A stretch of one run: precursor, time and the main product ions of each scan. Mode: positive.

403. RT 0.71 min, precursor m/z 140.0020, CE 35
69.034 999
69.061 672
115.960 545
135.013 470

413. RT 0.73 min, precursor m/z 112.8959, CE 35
58.232 284
72.109 277
75.314 348
75.404 251
112.896 999

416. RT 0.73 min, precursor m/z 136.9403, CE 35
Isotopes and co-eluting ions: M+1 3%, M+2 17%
50.355 506
53.475 539
55.384 523
60.821 652
67.726 560
71.891 606
81.070 999
86.351 583

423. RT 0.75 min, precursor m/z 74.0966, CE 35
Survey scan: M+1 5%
50.566 64
74.097 999

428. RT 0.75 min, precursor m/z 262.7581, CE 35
59.043 50
59.049 50
65.076 47
72.090 53
73.965 54
109.873 47
112.896 999
114.893 407
214.854 52

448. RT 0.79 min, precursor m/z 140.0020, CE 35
69.027 578
69.034 999
73.087 470
110.916 498

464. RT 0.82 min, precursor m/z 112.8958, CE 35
65.406 278
75.217 277
80.210 293
86.726 267
94.746 283
100.946 301
112.896 999

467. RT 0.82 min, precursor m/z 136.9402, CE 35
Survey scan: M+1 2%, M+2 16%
81.070 999
85.004 914
122.076 851
127.937 889

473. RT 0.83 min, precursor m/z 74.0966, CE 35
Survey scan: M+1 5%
54.147 89
74.097 999

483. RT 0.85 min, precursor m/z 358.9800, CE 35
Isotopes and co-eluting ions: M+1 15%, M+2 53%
55.024 103
88.022 554
98.888 102
112.896 164
116.053 999
229.974 250
230.905 118
249.293 107
312.894 108
358.981 582

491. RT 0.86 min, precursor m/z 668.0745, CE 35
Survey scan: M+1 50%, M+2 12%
112.896 321
156.045 310
241.159 258
359.352 227
377.012 999
393.007 358
404.351 232
418.188 310
516.055 979
668.077 399

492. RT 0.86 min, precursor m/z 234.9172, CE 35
101.060 999
136.941 759
167.001 280
167.968 275
169.932 259

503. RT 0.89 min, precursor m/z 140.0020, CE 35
54.732 640
59.359 741
62.284 766
69.034 999
69.750 756
70.416 651
70.662 732
111.924 743

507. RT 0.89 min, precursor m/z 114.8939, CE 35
55.055 519
67.055 268
69.070 999
79.055 860
96.081 400
97.065 291

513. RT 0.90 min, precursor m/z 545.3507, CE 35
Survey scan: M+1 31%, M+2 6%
59.061 999

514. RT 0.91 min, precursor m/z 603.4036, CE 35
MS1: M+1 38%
59.061 999
545.352 161

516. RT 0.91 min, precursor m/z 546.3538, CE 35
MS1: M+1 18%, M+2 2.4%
59.061 999
60.058 21
60.064 60

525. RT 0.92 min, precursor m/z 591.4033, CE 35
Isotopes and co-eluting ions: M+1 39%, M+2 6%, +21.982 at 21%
59.061 999
68.079 36
111.879 32
124.013 37
167.927 35
254.004 41
418.827 45
511.581 42
533.353 42
538.024 37

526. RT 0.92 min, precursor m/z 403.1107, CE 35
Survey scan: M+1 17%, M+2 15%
68.059 57
94.907 59
99.044 67
303.240 56
396.712 55
403.112 999

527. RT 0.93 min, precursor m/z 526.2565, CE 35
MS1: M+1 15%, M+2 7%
68.086 17
117.917 18
140.056 16
164.800 16
234.282 18
276.911 17
401.268 35
445.297 27
446.298 108
526.259 999

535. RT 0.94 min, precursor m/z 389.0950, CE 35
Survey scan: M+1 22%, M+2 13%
106.043 204
213.169 236
261.723 204
389.097 999

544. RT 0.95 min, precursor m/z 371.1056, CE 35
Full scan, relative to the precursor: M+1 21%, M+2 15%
51.686 260
54.100 266
54.389 276
66.403 279
77.153 274
101.060 265
121.942 275
149.798 263
173.534 999
249.590 288

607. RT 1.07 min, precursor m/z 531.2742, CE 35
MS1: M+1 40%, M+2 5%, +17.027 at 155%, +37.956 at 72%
102.092 27
119.086 999
123.117 25
133.065 139
133.101 34
147.081 39
202.108 22
292.203 22

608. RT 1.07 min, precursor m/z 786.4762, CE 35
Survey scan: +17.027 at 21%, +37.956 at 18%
57.070 54
210.978 311
311.296 57
375.248 55
376.261 787
377.264 999
378.267 371
392.255 104
393.261 115
786.481 142

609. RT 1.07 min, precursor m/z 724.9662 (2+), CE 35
84.081 150
102.092 262
123.117 156
159.066 56
184.170 63
202.108 164
216.124 214
285.181 54
517.359 49
724.969 999

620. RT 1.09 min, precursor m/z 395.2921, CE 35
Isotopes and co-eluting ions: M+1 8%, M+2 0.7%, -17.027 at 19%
57.070 45
58.074 24
210.133 25
293.206 21
294.190 22
295.193 23
303.191 42
304.194 50
377.265 316
378.268 999

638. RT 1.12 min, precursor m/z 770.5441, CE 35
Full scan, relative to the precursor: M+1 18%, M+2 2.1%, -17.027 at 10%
293.187 26
294.191 26
302.188 39
303.191 42
376.261 665
377.265 999
378.267 483
393.288 29
394.291 49
395.295 22

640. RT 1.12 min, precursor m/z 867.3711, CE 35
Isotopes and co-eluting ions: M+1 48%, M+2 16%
453.170 999

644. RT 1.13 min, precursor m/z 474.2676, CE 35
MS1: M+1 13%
59.061 999
60.064 71

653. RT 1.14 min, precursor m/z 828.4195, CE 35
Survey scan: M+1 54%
414.217 999

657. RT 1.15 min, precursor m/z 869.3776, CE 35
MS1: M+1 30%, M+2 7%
453.169 555
454.173 793
455.170 999

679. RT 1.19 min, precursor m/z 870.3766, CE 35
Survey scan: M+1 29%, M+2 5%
453.169 261
454.173 522
455.170 999
456.172 847

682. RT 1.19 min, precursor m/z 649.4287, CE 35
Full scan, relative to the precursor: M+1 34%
84.081 32
102.092 48
123.117 37
149.986 24
149.998 28
227.201 42
275.105 23
453.171 26
454.535 23
649.432 999

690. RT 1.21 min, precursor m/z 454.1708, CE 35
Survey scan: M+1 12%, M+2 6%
453.169 180
454.173 999

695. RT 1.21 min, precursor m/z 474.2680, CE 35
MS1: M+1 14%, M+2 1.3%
59.061 999
60.058 24
60.064 73

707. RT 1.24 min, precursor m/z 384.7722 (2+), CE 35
81.070 102
84.081 117
102.092 999
123.117 162
128.108 47
202.108 160
284.187 73
384.774 986
585.377 165
586.380 53

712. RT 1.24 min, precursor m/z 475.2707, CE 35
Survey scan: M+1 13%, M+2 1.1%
59.061 999
60.058 42
60.064 116

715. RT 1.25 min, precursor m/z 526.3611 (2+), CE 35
84.081 118
89.060 80
102.092 642
112.896 61
123.117 83
184.170 57
202.108 128
375.769 73
453.169 85
526.365 999

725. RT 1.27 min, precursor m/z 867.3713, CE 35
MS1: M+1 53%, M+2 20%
68.046 41
88.099 35
453.169 999
497.316 33
522.330 38
617.176 34
618.584 32
637.003 34
743.038 33
794.503 37

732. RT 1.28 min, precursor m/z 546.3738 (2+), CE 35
71.086 451
87.045 567
89.060 999
112.896 453
133.086 802
200.757 331
482.558 336
661.170 351
860.245 321
976.901 330

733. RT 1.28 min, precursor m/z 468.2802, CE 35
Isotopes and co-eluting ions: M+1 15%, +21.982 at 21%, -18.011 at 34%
63.022 285
71.086 316
112.896 994
149.997 313
150.005 332
155.011 478
215.762 296
313.275 596
314.278 999
450.272 447

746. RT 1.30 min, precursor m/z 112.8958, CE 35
50.025 510
88.878 500
112.896 999

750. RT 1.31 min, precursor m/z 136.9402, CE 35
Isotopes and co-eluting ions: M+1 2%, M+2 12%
59.472 727
59.756 623
63.660 693
74.949 726
76.159 978
76.597 999
81.070 879
94.218 828
94.372 836

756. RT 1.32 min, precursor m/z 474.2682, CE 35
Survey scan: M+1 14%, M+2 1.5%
59.061 999
60.064 61

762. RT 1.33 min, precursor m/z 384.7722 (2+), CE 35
59.061 317
102.092 999
123.117 283
160.440 249
267.771 251
369.443 275
384.774 750
416.506 249
520.448 258
617.194 311

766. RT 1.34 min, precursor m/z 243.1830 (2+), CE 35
62.060 116
81.070 169
84.081 101
102.092 999
103.095 45
123.117 288
243.184 376
302.197 308
303.201 48
424.307 60

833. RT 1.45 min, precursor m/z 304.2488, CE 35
58.066 294
91.055 999
212.238 298

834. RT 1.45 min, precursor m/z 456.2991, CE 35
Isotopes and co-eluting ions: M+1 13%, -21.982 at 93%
62.060 261
84.084 258
93.912 276
112.896 731
114.893 559
313.275 539
314.278 997
315.282 999
321.133 276
351.052 303

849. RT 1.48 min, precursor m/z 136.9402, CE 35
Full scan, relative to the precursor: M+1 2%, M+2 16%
51.006 698
81.070 999

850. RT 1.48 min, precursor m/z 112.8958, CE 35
50.029 373
65.978 299
97.053 348
107.080 321
112.896 999

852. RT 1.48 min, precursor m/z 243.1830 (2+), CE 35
62.060 143
81.070 189
84.081 82
102.092 999
123.117 218
173.548 190
243.184 258
302.197 235
303.201 108
305.624 67

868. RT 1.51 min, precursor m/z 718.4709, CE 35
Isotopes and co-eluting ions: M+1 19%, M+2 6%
100.898 28
121.080 32
136.918 27
304.300 103
503.097 29
576.506 48
577.516 54
610.230 30
716.072 34
718.473 999

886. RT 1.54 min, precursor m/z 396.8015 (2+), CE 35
96.081 131
112.896 393
114.092 999
114.893 223
209.166 165
228.160 108
322.250 106
387.798 300
388.300 197
396.803 552

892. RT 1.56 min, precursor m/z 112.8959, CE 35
53.519 255
70.826 265
72.620 348
79.259 256
79.838 301
80.687 256
81.310 272
81.840 299
105.707 272
112.896 999

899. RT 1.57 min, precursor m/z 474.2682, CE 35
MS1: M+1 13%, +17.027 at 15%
59.061 999
60.064 65
69.889 23
105.951 24
112.896 78
114.893 31
157.034 26
166.183 23
209.958 25
356.799 23

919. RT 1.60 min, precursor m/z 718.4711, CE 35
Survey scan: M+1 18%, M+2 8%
54.029 70
112.896 133
280.092 68
304.301 333
412.462 69
466.415 81
577.516 291
591.413 78
705.888 85
718.473 999

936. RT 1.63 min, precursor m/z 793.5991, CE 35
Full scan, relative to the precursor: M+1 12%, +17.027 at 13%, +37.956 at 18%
112.896 190
114.092 716
209.167 314
228.161 269
297.223 169
341.245 187
440.711 185
509.850 193
787.769 182
793.601 999

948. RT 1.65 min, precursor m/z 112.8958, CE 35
50.037 485
109.907 438
112.896 999

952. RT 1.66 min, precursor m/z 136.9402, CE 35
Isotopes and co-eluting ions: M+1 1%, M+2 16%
52.663 873
52.731 810
70.160 776
84.882 800
115.876 844
116.526 999

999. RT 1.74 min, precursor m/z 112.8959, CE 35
53.852 392
65.101 391
67.584 380
78.116 391
79.230 397
109.022 369
112.896 999

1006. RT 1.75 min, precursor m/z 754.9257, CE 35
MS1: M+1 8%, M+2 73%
112.896 599
129.923 999
131.920 313
218.903 460
220.900 575
273.904 246
326.907 710
328.905 414
379.910 632
381.908 491

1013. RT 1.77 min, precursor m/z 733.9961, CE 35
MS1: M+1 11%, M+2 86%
91.967 636
108.993 999
110.991 311
197.974 305
199.971 363
303.981 215
305.978 597
307.975 440
358.981 462
360.978 388

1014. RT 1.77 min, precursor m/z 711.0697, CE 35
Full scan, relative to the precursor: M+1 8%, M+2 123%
71.037 147
88.064 439
177.044 688
179.041 461
283.051 690
285.048 999
287.045 206
336.054 188
338.052 414
340.049 141

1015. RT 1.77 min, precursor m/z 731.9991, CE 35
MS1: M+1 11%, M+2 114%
91.967 580
108.993 999
197.973 396
199.971 306
303.980 500
305.978 764
307.975 183
356.984 312
358.981 557
360.979 204

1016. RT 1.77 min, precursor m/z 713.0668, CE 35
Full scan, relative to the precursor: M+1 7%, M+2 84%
71.037 160
88.064 440
177.044 558
179.041 635
181.038 141
283.051 392
285.048 999
287.045 599
338.052 355
340.049 273

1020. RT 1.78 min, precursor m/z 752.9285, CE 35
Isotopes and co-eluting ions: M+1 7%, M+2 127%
112.896 746
129.923 999
218.903 705
220.900 641
273.904 288
324.910 417
326.907 575
377.913 297
379.911 845
381.908 294

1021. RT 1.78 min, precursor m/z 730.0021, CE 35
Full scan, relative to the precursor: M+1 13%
91.967 561
108.993 999
126.020 114
197.973 524
199.971 152
250.977 179
303.980 729
305.978 399
356.984 537
358.981 369

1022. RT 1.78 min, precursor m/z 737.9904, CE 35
91.967 706
93.964 410
108.993 999
110.991 645
199.971 532
305.978 509
307.975 733
309.972 643
360.978 493
362.975 583

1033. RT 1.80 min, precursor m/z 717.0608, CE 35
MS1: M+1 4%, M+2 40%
88.064 380
90.061 231
177.044 264
179.041 683
181.038 364
285.048 538
287.045 999
289.042 450
340.049 312
342.046 229

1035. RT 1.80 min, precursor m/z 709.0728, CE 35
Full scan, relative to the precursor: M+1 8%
71.037 168
88.064 346
177.044 903
179.041 273
230.048 100
232.045 46
283.051 999
285.048 619
336.054 328
338.051 267

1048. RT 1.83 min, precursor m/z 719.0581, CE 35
88.064 292
90.061 331
177.044 222
179.041 611
181.038 551
285.048 390
287.045 999
289.042 855
340.049 274
342.045 394

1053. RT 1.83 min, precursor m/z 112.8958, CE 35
50.701 898
62.160 775
65.018 795
72.111 807
85.067 999
87.709 927

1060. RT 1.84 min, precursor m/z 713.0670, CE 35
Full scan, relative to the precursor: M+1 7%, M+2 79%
177.044 902
179.041 999
181.038 231
283.051 116
285.048 312
287.045 164
336.055 90
338.052 321
340.049 281
342.046 54

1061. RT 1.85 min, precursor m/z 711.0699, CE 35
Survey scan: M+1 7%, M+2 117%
71.037 165
88.064 460
177.044 817
179.041 505
283.051 760
285.048 999
287.045 261
336.055 199
338.052 395
340.049 126

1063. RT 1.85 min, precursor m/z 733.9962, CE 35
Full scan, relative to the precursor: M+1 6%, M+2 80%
91.967 653
108.993 999
110.991 298
197.973 351
199.971 425
303.981 263
305.978 745
307.975 433
358.981 456
360.978 424

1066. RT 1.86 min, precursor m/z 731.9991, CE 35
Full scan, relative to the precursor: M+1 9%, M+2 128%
91.967 666
108.993 999
197.974 431
199.971 319
303.980 532
305.978 748
307.975 204
356.984 259
358.981 615
360.978 203

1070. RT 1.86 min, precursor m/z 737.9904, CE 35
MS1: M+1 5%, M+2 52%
91.967 661
108.993 999
110.991 775
199.971 650
201.968 345
305.977 506
307.975 925
309.972 449
360.978 697
362.975 570

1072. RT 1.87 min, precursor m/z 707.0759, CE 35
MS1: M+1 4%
71.037 79
88.064 245
105.091 30
124.041 34
177.044 741
194.071 27
230.048 119
283.051 999
336.054 355
389.058 49

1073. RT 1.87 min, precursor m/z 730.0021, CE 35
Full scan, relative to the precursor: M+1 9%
91.967 688
108.993 999
126.020 129
197.974 538
199.971 185
250.977 210
303.980 829
305.977 499
356.984 596
358.981 481

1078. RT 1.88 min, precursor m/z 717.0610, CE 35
88.064 368
90.061 257
177.044 306
179.041 780
181.038 466
285.048 630
287.045 999
289.042 532
340.049 352
342.046 267

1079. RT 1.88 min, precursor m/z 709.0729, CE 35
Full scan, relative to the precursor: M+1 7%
71.037 147
88.064 436
177.044 877
179.041 259
230.048 121
232.045 49
283.051 999
285.048 596
336.054 317
338.051 261

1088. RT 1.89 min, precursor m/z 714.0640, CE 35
88.064 404
90.061 210
177.044 681
179.041 787
181.038 234
283.051 386
285.048 999
287.045 714
338.051 406
340.049 451

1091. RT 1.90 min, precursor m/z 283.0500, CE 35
95.079 999
124.983 854
128.990 807
188.962 979
235.159 802

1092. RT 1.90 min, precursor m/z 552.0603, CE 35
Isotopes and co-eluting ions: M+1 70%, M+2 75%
71.037 240
88.064 901
90.061 298
177.044 999
179.041 903
283.051 610
285.048 983
287.045 398
338.052 457
340.048 278

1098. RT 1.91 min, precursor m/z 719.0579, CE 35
88.064 336
90.061 355
179.041 742
181.038 619
285.048 420
287.045 999
289.042 841
291.039 212
340.049 252
342.046 348

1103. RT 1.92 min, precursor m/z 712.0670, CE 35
71.037 193
88.064 314
177.044 814
179.041 556
283.051 600
285.048 999
287.045 377
336.054 215
338.052 523
340.048 291

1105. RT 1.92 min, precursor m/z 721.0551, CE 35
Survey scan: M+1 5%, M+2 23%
88.064 325
90.061 457
179.041 666
181.038 723
287.045 842
289.042 999
291.039 393
340.048 205
342.046 352
344.042 223

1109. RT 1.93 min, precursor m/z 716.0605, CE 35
88.064 448
177.044 526
179.041 910
181.038 313
285.048 773
287.045 999
289.042 333
338.052 307
340.049 451
342.046 255

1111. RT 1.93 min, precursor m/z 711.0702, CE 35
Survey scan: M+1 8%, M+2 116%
177.044 999
179.041 662
181.038 73
283.051 163
285.048 233
287.045 56
336.055 156
338.052 287
340.049 98

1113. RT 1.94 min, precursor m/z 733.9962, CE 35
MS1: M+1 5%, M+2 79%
91.967 613
108.993 999
110.991 322
197.974 297
199.971 373
303.980 246
305.978 667
307.975 427
358.981 490
360.978 458

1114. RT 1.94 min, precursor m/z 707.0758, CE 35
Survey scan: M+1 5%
71.037 81
88.064 227
105.091 33
124.041 23
177.044 694
194.071 41
230.047 84
283.051 999
336.054 403
389.058 51

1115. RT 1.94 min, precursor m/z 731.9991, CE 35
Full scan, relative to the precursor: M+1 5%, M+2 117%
91.967 713
108.993 999
197.974 460
199.971 325
303.980 479
305.978 747
307.975 195
356.984 268
358.981 592
360.978 234

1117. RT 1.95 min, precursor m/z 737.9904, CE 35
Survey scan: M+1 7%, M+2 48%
91.967 639
93.964 392
108.993 999
110.991 641
199.970 490
305.978 522
307.975 956
309.972 499
360.978 668
362.975 569

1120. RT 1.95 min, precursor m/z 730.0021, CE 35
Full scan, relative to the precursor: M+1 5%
91.967 741
108.993 999
126.020 79
197.974 650
199.971 185
250.977 188
303.980 884
305.978 514
356.984 579
358.981 532

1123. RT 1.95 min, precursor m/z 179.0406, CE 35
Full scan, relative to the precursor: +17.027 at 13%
50.755 322
55.951 428
92.247 372
97.841 438
173.548 999

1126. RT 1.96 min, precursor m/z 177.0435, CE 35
95.015 718
149.980 999
150.003 956
150.011 945
158.049 831

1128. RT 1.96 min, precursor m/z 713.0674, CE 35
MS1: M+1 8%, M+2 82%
177.044 881
179.041 999
181.038 236
283.051 93
285.048 244
287.045 139
336.055 89
338.052 306
340.049 251
342.046 50

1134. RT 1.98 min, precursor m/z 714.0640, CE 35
88.064 423
177.044 584
179.041 743
181.038 229
283.051 404
285.048 999
287.045 703
338.052 412
339.049 217
340.049 433

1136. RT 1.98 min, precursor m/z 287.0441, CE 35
50.035 926
101.055 980
118.941 999
260.749 992

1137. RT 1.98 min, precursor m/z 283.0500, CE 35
76.090 912
89.916 965
134.097 919
140.851 905
209.093 955
247.755 999

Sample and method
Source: Vibrio cholerae
Mass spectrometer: Thermo Fusion Orbitrap
Study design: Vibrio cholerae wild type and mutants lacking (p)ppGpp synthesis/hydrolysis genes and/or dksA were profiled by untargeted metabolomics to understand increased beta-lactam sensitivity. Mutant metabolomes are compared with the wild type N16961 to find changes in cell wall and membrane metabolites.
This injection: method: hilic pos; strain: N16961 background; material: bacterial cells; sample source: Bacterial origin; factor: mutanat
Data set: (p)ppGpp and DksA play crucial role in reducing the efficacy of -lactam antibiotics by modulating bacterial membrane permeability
